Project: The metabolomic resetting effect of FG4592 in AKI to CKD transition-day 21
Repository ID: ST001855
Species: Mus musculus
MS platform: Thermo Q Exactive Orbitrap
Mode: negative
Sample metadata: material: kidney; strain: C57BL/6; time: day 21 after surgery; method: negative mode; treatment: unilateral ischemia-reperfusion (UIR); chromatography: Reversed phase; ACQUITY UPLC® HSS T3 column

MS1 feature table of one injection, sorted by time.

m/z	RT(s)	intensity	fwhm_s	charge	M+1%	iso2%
665.318	752	1.5e5	6	-	-	-
569.366	752	1.4e5	55	-	-	-
636.389	752	1.4e5	55	-	-	-
419.267	752	1.1e5	12	-	-	-
430.264	752	9.8e4	8	-	-	-
614.347	752	7.6e4	14	-	-	-
564.332	752	6.9e4	54	-	-	-
501.058	752	5.6e4	52	-	-	-
178.086	752	5.2e4	33	-	-	-
110.034	752	4.8e4	38	-	-	-
474.039	752	4.7e4	11	-	-	-
119.946	752	4.2e4	20	-	-	-
527.356	752	3.5e4	27	-	-	-
210.077	752	3.2e4	14	-	-	-
249.150	754	1.7e5	9	-	-	-
150.000	754	6.4e4	11	-	-	-
409.263	754	5.6e4	12	-	-	-
149.988	754	5.4e4	21	-	-	-
166.025	754	4.8e4	26	-	-	-
115.058	754	3.5e4	33	-	-	-
328.196	756	5.4e5	5	-	-	-
195.810	756	1.6e5	25	-	-	-
205.086	756	6.0e4	32	-	-	-
82.953	756	4.1e4	9	-	-	-
169.061	756	3.3e4	17	-	-	-
181.062	756	2.7e4	14	-	-	-
418.264	757	4.5e5	12	-	-	-
776.331	757	3.9e5	6	-	-	-
896.445	757	9.9e4	9	-	-	-
158.045	757	5.0e4	34	-	-	-
578.347	757	4.6e4	34	-	-	-
169.014	757	3.6e4	18	-	-	-
360.985	759	6.6e5	8	-	-	-
166.050	759	2.9e5	8	-	-	-
412.207	759	2.5e5	6	-	-	-
649.267	759	1.8e5	14	1	46	-
456.896	759	9.0e4	22	-	-	-
576.053	759	4.9e4	38	-	-	-
165.905	759	4.1e4	12	-	-	-
153.867	760	1.8e5	30	-	-	-
163.907	760	9.6e4	9	-	-	-
155.864	760	9.5e4	74	-	-	-
536.210	760	5.6e4	22	-	-	-
454.900	760	5.3e4	12	-	-	-
178.843	760	3.9e4	8	-	-	-
165.018	760	3.4e4	11	-	-	-
297.047	762	3.9e5	5	-	-	-
581.263	762	1.4e5	11	-	-	-
199.804	762	8.2e4	25	-	-	-
458.893	762	7.9e4	14	-	-	-
134.888	762	6.2e4	58	-	-	-
241.217	762	5.2e4	19	-	-	-
602.071	762	5.1e4	41	-	-	-
161.023	762	4.1e4	52	-	-	-
170.081	762	3.9e4	22	-	-	-
293.213	762	3.0e4	8	-	-	-
114.055	763	5.9e5	65	-	-	-
367.216	763	2.3e5	8	-	-	-
577.050	763	6.7e4	41	-	-	-
518.084	763	6.4e4	44	-	-	-
139.002	763	5.8e4	66	-	-	-
114.935	763	4.9e4	70	-	-	-
457.025	763	4.1e4	11	-	-	-
256.077	763	3.7e4	12	-	-	-
148.042	765	5.3e5	22	-	-	-
512.336	765	7.7e4	12	-	-	-
515.124	765	5.7e4	11	-	-	-
520.269	766	4.1e5	5	-	-	-
595.290	766	3.7e5	11	-	-	-
132.055	766	4.1e4	15	-	-	-
118.049	768	4.5e5	136	-	-	-
420.279	768	2.2e5	9	-	-	-
277.181	768	1.6e5	9	-	-	-
313.239	768	8.5e4	22	-	-	-
191.055	768	7.5e4	96	-	-	-
114.055	769	6.3e5	6	-	-	-
223.028	769	6.0e5	9	-	-	-
643.290	769	4.8e5	5	-	-	-
569.273	769	2.7e5	5	-	-	-
550.353	769	9.9e4	19	-	-	-
125.899	769	7.6e4	29	-	-	-
118.040	769	7.2e4	55	-	-	-
305.097	769	6.0e4	12	-	-	-
612.262	771	1.4e5	17	1	30	-
111.007	771	6.9e4	68	-	-	-
135.084	771	6.9e4	9	-	-	-
409.237	771	5.2e4	14	-	-	-
119.024	771	4.1e4	32	-	-	-
434.295	773	6.8e5	6	-	-	-
121.028	773	4.1e5	153	-	-	-
275.169	773	3.6e5	8	-	-	-
530.303	773	3.1e5	19	1	25	31
608.319	773	2.4e5	17	1	29	-
557.321	773	1.6e5	20	1	33	-
407.248	773	1.2e5	103	-	-	-
540.387	773	5.7e4	11	-	-	-
185.081	774	6.2e4	22	-	-	-
139.050	774	5.3e4	98	-	-	-
387.115	774	4.6e4	35	-	-	-
110.034	776	5.9e4	25	-	-	-
167.034	776	5.4e4	31	-	-	-
191.107	777	3.0e5	6	-	-	-
225.113	777	6.2e4	123	-	-	-
482.047	777	4.9e4	58	-	-	-
185.092	777	4.6e4	11	-	-	-
570.285	779	1.7e5	12	-	-	-
560.381	779	6.3e4	6	-	-	-
161.934	779	4.5e4	11	-	-	-
115.002	779	4.4e4	15	-	-	-
123.019	779	3.2e4	11	-	-	-
118.049	780	5.6e5	70	-	-	-
691.324	780	5.3e5	6	1	29	-
198.032	780	3.8e5	164	-	-	-
160.934	780	2.8e5	31	-	-	-
200.029	780	1.4e5	131	-	-	-
148.060	780	1.2e5	385	-	-	-
223.134	780	7.4e4	8	-	-	-
138.001	780	7.0e4	11	-	-	-
167.045	780	6.7e4	8	-	-	-
424.078	780	5.2e4	26	-	-	-
173.044	780	4.9e4	12	-	-	-
621.306	782	3.7e5	8	-	-	-
125.034	782	3.6e5	120	-	-	-
104.034	782	1.9e5	230	-	-	-
477.213	782	1.6e5	8	-	-	-
704.416	782	1.6e5	17	1	38	-
382.234	782	9.2e4	23	-	-	-
680.415	782	5.8e4	17	-	-	-
280.237	782	5.7e4	31	-	-	-
578.347	782	4.8e4	14	-	-	-
178.086	782	4.8e4	11	-	-	-
344.136	783	6.9e5	6	-	-	-
606.379	783	8.8e4	22	-	-	-
212.999	783	5.4e4	26	-	-	-
153.054	783	4.3e4	26	-	-	-
370.208	783	4.3e4	9	-	-	-
458.238	785	2.5e5	6	-	-	-
446.295	785	1.6e5	9	-	-	-
255.197	785	8.6e4	20	-	-	-
401.291	785	5.5e4	11	-	-	-
195.810	785	5.1e4	8	-	-	-
690.436	785	5.0e4	12	-	-	-
512.335	785	4.7e4	14	-	-	-
655.199	786	4.7e5	5	1	29	-
494.183	786	2.0e5	6	-	-	-
607.199	786	1.8e5	8	-	-	-
238.913	786	6.1e4	23	-	-	-
359.226	786	5.7e4	23	-	-	-
616.363	786	5.2e4	12	-	-	-
195.905	786	4.5e4	17	-	-	-
369.206	788	1.8e5	20	-	-	-
438.300	788	1.3e5	13	-	-	-
437.275	788	7.3e4	8	-	-	-
371.203	788	7.2e4	14	-	-	-
667.466	788	6.3e4	12	-	-	-
293.213	788	5.8e4	16	-	-	-
126.928	788	5.8e4	20	-	-	-
455.354	788	5.5e4	20	-	-	-
822.409	789	1.9e5	6	1	49	-
159.938	789	1.1e5	29	-	-	-
162.055	789	5.2e4	13	-	-	-
182.045	789	4.5e4	9	-	-	-
335.224	793	1.9e5	40	-	-	-
92.673	793	1.2e5	14	-	-	-
286.185	793	1.1e5	8	-	-	-
171.019	793	8.1e4	83	-	-	-
149.988	793	5.7e4	25	-	-	-
459.203	794	4.6e5	5	-	-	-
515.124	794	1.1e5	20	-	-	-
486.148	794	1.0e5	19	-	-	-
135.049	794	5.8e4	95	-	-	-
541.073	794	5.2e4	14	-	-	-
142.923	796	3.2e5	43	-	-	-
543.106	796	1.3e5	29	-	-	-
504.311	796	8.9e4	19	-	-	-
112.003	796	6.1e4	92	-	-	-
576.053	796	6.0e4	11	-	-	-
602.072	796	5.7e4	19	-	-	-
748.570	796	5.1e4	29	-	-	-
143.070	796	4.7e4	28	-	-	-
597.306	797	6.4e5	6	-	-	-
277.181	797	5.0e5	13	-	-	-
129.018	797	2.8e5	186	-	-	-
405.232	797	1.5e5	73	-	-	-
136.039	797	1.2e5	187	-	-	-
572.300	799	2.6e5	11	-	-	-
243.196	799	2.1e5	9	-	-	-
485.093	799	2.1e5	19	-	-	-
149.987	799	1.0e5	33	-	-	-
157.086	799	8.8e4	74	-	-	-
433.237	799	7.1e4	14	-	-	-
387.115	799	5.7e4	11	-	-	-
588.332	799	4.8e4	14	-	-	-
395.061	800	5.8e5	8	1	18	42
459.291	800	4.9e5	27	1	32	-
100.932	800	4.7e5	34	-	-	-
422.080	800	4.0e5	82	-	-	-
269.213	800	2.9e5	11	-	-	-
524.094	800	2.7e5	33	1	30	-
533.289	800	2.3e5	5	-	-	-
